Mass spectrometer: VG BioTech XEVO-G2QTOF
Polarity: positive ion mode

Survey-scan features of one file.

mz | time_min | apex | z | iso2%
89.110 | 2.22 | 2.4e2 | - | -
115.084 | 2.22 | 6.6e1 | - | -
251.139 | 2.22 | 2.1e3 | 1 | -
145.028 | 2.22 | 3.7e2 | - | -
72.081 | 2.23 | 2.4e2 | - | -
117.033 | 2.23 | 2.6e2 | - | -
89.038 | 2.23 | 1.9e2 | - | -
252.139 | 2.24 | 3.7e2 | - | -
89.106 | 2.24 | 3.5e2 | - | -
251.139 | 2.43 | 2.7e3 | - | -
135.045 | 2.43 | 3.9e2 | - | -
72.081 | 2.43 | 3.4e2 | - | -
253.149 | 2.43 | 2.6e1 | - | -
163.038 | 2.44 | 2.6e3 | - | -
234.112 | 2.44 | 6.2e2 | - | -
145.028 | 2.44 | 5.9e2 | 1 | -
252.140 | 2.44 | 4.2e2 | - | -
89.106 | 2.44 | 3.6e2 | - | -
89.039 | 2.44 | 1.6e2 | - | -
117.033 | 2.45 | 3.3e2 | - | -
252.144 | 2.45 | 3.1e2 | - | -
135.037 | 2.45 | 7.3e1 | - | -
164.046 | 2.45 | 1.8e2 | - | -
164.039 | 2.46 | 1.6e2 | - | -
117.029 | 2.47 | 1.4e2 | - | -
135.047 | 2.49 | 3.8e1 | - | -
115.087 | 2.67 | 4.6e1 | - | -
177.054 | 2.68 | 8.9e2 | 1 | -
145.028 | 2.68 | 5.3e2 | 1 | -
117.033 | 2.68 | 2.2e2 | - | -
248.130 | 2.68 | 1.5e2 | - | -
265.155 | 2.68 | 7.6e2 | - | -
266.155 | 2.69 | 5.4e1 | - | -
266.162 | 2.70 | 1.0e2 | - | -
149.061 | 2.71 | 2.3e1 | - | -
118.066 | 2.80 | 8.1e1 | - | -
188.066 | 2.80 | 6.4e1 | - | -
146.062 | 2.83 | 1.4e2 | - | -
265.153 | 2.90 | 4.0e2 | - | -
145.026 | 2.90 | 9.9e1 | - | -
163.039 | 3.08 | 3.9e3 | 1 | -
145.028 | 3.08 | 1.9e3 | 1 | -
117.033 | 3.08 | 1.0e3 | 1 | -
89.038 | 3.08 | 7.3e2 | 1 | -
79.052 | 3.08 | 7.9e1 | - | -
135.044 | 3.09 | 1.2e3 | - | -
136.051 | 3.09 | 1.3e2 | - | -
146.029 | 3.10 | 1.0e2 | - | -
89.039 | 3.11 | 6.2e2 | - | -
136.044 | 3.11 | 1.1e2 | - | -
77.040 | 3.11 | 4.5e1 | - | -
164.039 | 3.16 | 6.8e1 | - | -
163.041 | 3.21 | 1.6e2 | - | -
89.036 | 3.22 | 6.2e1 | - | -
117.037 | 3.27 | 4.0e1 | - | -
164.039 | 3.37 | 5.5e1 | - | -
135.042 | 3.39 | 3.8e2 | - | -
117.038 | 3.39 | 3.1e2 | - | -
145.028 | 3.39 | 6.1e2 | - | -
135.043 | 3.39 | 4.5e2 | - | -
117.033 | 3.39 | 4.1e2 | - | -
89.039 | 3.39 | 2.4e2 | - | -
146.032 | 3.39 | 1.4e2 | - | -
163.038 | 3.40 | 1.7e3 | 1 | -
107.050 | 3.42 | 6.1e1 | - | -
86.097 | 3.53 | 1.0e3 | - | -
235.180 | 3.53 | 1.3e3 | 1 | -
236.192 | 3.54 | 6.0e1 | - | -
87.099 | 3.54 | 7.3e1 | - | -
934.223 | 3.63 | 1.8e2 | - | -
932.247 | 3.64 | 7.5e2 | - | -
933.244 | 3.65 | 3.6e2 | - | -
852.307 | 3.66 | 7.2e1 | - | -
852.272 | 3.66 | 7.0e1 | - | -
935.268 | 3.66 | 4.3e1 | - | -
804.226 | 3.66 | 3.1e1 | - | -
932.233 | 3.66 | 8.7e2 | - | -
933.264 | 3.66 | 2.2e2 | - | -
803.213 | 3.67 | 1.4e2 | - | -
804.182 | 3.67 | 3.8e1 | - | -
852.291 | 3.68 | 9.2e1 | - | -
705.239 | 3.69 | 2.1e1 | - | -
932.245 | 3.70 | 6.9e2 | - | -
835.290 | 3.70 | 5.9e1 | - | -
914.252 | 3.70 | 1.2e2 | - | -
834.271 | 3.71 | 1.0e2 | - | -
818.273 | 3.73 | 2.0e2 | - | -
179.049 | 3.74 | 9.2e1 | - | -
916.249 | 3.74 | 1.4e3 | - | -
743.254 | 3.77 | 4.4e1 | - | -
147.044 | 3.80 | 3.6e2 | - | -
303.049 | 3.92 | 6.6e2 | - | -
304.057 | 3.92 | 5.1e1 | - | -
465.095 | 3.93 | 7.8e1 | - | -
611.142 | 3.93 | 6.8e1 | - | -
145.026 | 3.99 | 6.0e1 | - | -
177.058 | 4.00 | 1.2e2 | - | -
153.017 | 4.11 | 1.3e2 | - | -
287.055 | 4.12 | 9.9e3 | 1 | -
449.107 | 4.12 | 2.5e3 | 1 | -
289.070 | 4.13 | 1.2e2 | - | -
451.111 | 4.13 | 1.1e2 | - | -
153.020 | 4.14 | 1.7e2 | - | -
286.054 | 4.14 | 6.6e1 | - | -
451.115 | 4.16 | 4.2e1 | - | -
450.119 | 4.16 | 1.5e2 | - | -
449.098 | 4.17 | 6.4e2 | - | -
449.114 | 4.17 | 4.5e2 | - | -
287.023 | 4.19 | 3.1e1 | - | -
493.187 | 4.27 | 9.6e1 | - | -
511.199 | 4.27 | 9.3e1 | - | -
494.197 | 4.28 | 7.9e1 | - | -
627.160 | 4.28 | 7.5e1 | - | -
627.183 | 4.29 | 1.6e2 | - | -
493.196 | 4.29 | 1.3e2 | - | -
609.161 | 4.30 | 7.1e2 | 1 | 7
493.178 | 4.30 | 2.3e2 | - | -
483.202 | 4.30 | 8.0e1 | - | -
465.201 | 4.30 | 4.1e1 | - | -
530.223 | 4.30 | 3.8e1 | - | -
511.208 | 4.31 | 8.2e1 | - | -
529.211 | 4.31 | 1.7e2 | - | -
511.177 | 4.32 | 8.1e1 | - | -
529.223 | 4.32 | 7.0e1 | - | -
609.171 | 4.32 | 2.8e2 | - | -
609.152 | 4.33 | 1.8e2 | - | -
649.216 | 4.42 | 9.0e1 | - | -
510.183 | 4.43 | 4.4e1 | - | -
648.217 | 4.44 | 3.2e2 | 1 | -
834.272 | 4.48 | 6.4e2 | 1 | -
301.070 | 4.58 | 5.8e2 | 1 | -
633.205 | 4.65 | 1.4e2 | - | -
632.218 | 4.66 | 5.0e2 | 1 | -
122.027 | 4.67 | 7.2e1 | - | -
634.220 | 4.67 | 7.7e1 | - | -
820.300 | 4.75 | 8.0e1 | - | -
671.231 | 4.76 | 4.5e1 | - | -
819.265 | 4.76 | 1.4e2 | - | -
493.194 | 4.77 | 7.3e1 | - | -
691.222 | 4.77 | 2.2e1 | - | -
689.237 | 4.77 | 2.1e2 | - | -
820.280 | 4.77 | 1.4e2 | - | -
493.176 | 4.77 | 3.9e1 | - | -
145.063 | 4.81 | 2.5e2 | - | -
834.270 | 4.82 | 1.6e3 | - | -
836.277 | 4.82 | 2.5e2 | - | -
146.060 | 4.82 | 6.0e1 | - | -
499.197 | 4.86 | 4.0e1 | - | -
217.082 | 4.89 | 1.5e2 | - | -
777.256 | 4.89 | 5.3e2 | - | -
779.264 | 4.90 | 1.1e2 | - | -
778.276 | 4.91 | 7.8e1 | - | -
834.267 | 4.96 | 1.7e2 | - | -
835.277 | 4.97 | 1.6e2 | - | -
607.137 | 5.05 | 2.0e2 | - | -
509.190 | 5.06 | 1.0e2 | - | -
491.184 | 5.08 | 7.0e1 | - | -
510.201 | 5.08 | 6.3e1 | - | -
609.145 | 5.09 | 5.1e1 | - | -
608.169 | 5.10 | 6.3e1 | - | -
491.166 | 5.18 | 1.1e2 | - | -
155.085 | 5.18 | 9.8e1 | - | -
481.182 | 5.18 | 9.6e1 | - | -
159.074 | 5.19 | 3.4e1 | - | -
491.158 | 5.22 | 6.2e1 | - | -
491.173 | 5.24 | 1.8e2 | - | -
159.079 | 5.24 | 6.1e1 | - | -
509.182 | 5.25 | 1.0e3 | 1 | -
593.155 | 5.32 | 1.0e2 | - | -
447.177 | 5.32 | 3.5e1 | - | -
476.168 | 5.33 | 7.8e1 | - | -
493.179 | 5.34 | 3.2e2 | 1 | -
431.181 | 5.34 | 2.1e1 | - | -
466.201 | 5.35 | 6.8e1 | - | -
494.208 | 5.36 | 7.4e1 | - | -
565.212 | 5.42 | 3.6e2 | - | -
566.207 | 5.43 | 1.4e2 | - | -
565.219 | 5.44 | 3.3e2 | - | -
431.223 | 5.44 | 3.9e1 | - | -
565.202 | 5.44 | 1.8e2 | - | -
503.209 | 5.45 | 5.4e1 | - | -
491.173 | 5.50 | 7.9e1 | - | -
527.189 | 5.51 | 1.4e3 | 1 | -
481.198 | 5.54 | 1.1e2 | - | -
491.156 | 5.54 | 9.7e1 | - | -
509.169 | 5.55 | 3.3e2 | 1 | -
509.187 | 5.56 | 2.7e2 | - | -
499.197 | 5.56 | 4.3e1 | - | -
509.177 | 5.60 | 1.3e2 | - | -
509.172 | 5.69 | 2.0e2 | - | -
491.174 | 5.69 | 5.9e1 | - | -
463.180 | 5.69 | 4.6e1 | - | -
173.093 | 5.70 | 3.7e1 | - | -
509.184 | 5.71 | 2.6e2 | - | -
511.208 | 5.73 | 2.1e2 | - | -
511.198 | 5.74 | 2.2e2 | - | -
609.159 | 5.85 | 5.9e2 | - | -
609.174 | 5.86 | 4.7e2 | 1 | -
484.219 | 5.86 | 2.0e2 | - | -
493.205 | 5.86 | 8.3e1 | - | -
483.204 | 5.87 | 1.3e3 | - | -
493.185 | 5.87 | 2.1e2 | - | -
494.181 | 5.88 | 8.8e1 | - | -
512.206 | 5.88 | 5.2e1 | - | -
484.207 | 5.90 | 4.1e2 | - | -
611.172 | 5.90 | 1.1e2 | - | -
493.179 | 5.93 | 1.2e2 | - | -
591.156 | 5.95 | 6.6e1 | - | -
491.168 | 6.03 | 4.8e2 | - | -
463.173 | 6.03 | 1.0e2 | - | -
509.187 | 6.04 | 2.7e2 | - | -
492.173 | 6.05 | 8.3e1 | - | -
509.186 | 6.33 | 4.6e2 | - | -
509.174 | 6.35 | 3.0e2 | - | -
509.184 | 6.67 | 1.8e2 | - | -
494.189 | 7.69 | 1.2e2 | - | -
511.196 | 7.71 | 2.1e3 | 1 | -
171.078 | 7.71 | 1.2e2 | - | -
388.165 | 7.71 | 2.2e1 | - | -
493.186 | 7.72 | 1.2e3 | 1 | -
299.144 | 7.72 | 3.8e1 | - | -
475.181 | 7.72 | 1.3e2 | - | -
155.086 | 7.73 | 5.6e1 | - | -
123.115 | 10.89 | 3.4e1 | - | -
267.267 | 10.90 | 9.9e1 | - | -
109.101 | 10.91 | 8.3e1 | - | -
108.900 | 11.21 | 5.7e1 | - | -
147.930 | 11.31 | 2.4e2 | - | -
606.281 | 11.42 | 8.6e1 | - | -
108.903 | 11.45 | 1.2e2 | - | -
147.931 | 11.50 | 2.9e2 | - | -
106.905 | 11.61 | 6.2e1 | - | -
147.936 | 11.61 | 6.0e1 | - | -
149.933 | 11.65 | 2.6e2 | - | -
147.930 | 11.65 | 2.3e2 | - | -
108.904 | 11.69 | 7.5e1 | - | -
147.930 | 11.74 | 2.0e2 | - | -
338.342 | 11.89 | 6.3e2 | - | -
93.070 | 11.89 | 3.7e1 | - | -
97.101 | 11.90 | 8.1e1 | - | -
339.342 | 11.91 | 1.7e2 | - | -
108.903 | 11.99 | 6.5e1 | - | -
106.906 | 12.08 | 2.4e1 | - | -
147.932 | 12.21 | 2.0e2 | - | -
147.929 | 12.28 | 1.1e2 | - | -
108.904 | 12.33 | 8.4e1 | - | -
147.936 | 12.34 | 9.4e1 | - | -
106.906 | 12.36 | 9.7e1 | - | -
149.930 | 12.39 | 2.5e2 | - | -
106.899 | 12.40 | 3.7e1 | - | -
149.926 | 12.41 | 9.3e1 | - | -
147.934 | 12.50 | 1.0e2 | - | -
149.932 | 12.53 | 1.9e2 | - | -
106.904 | 12.54 | 1.1e2 | - | -
97.969 | 13.28 | 8.5e1 | - | -
97.968 | 13.43 | 4.9e1 | - | -
97.970 | 13.81 | 1.8e1 | - | -
97.970 | 14.00 | 3.6e1 | - | -
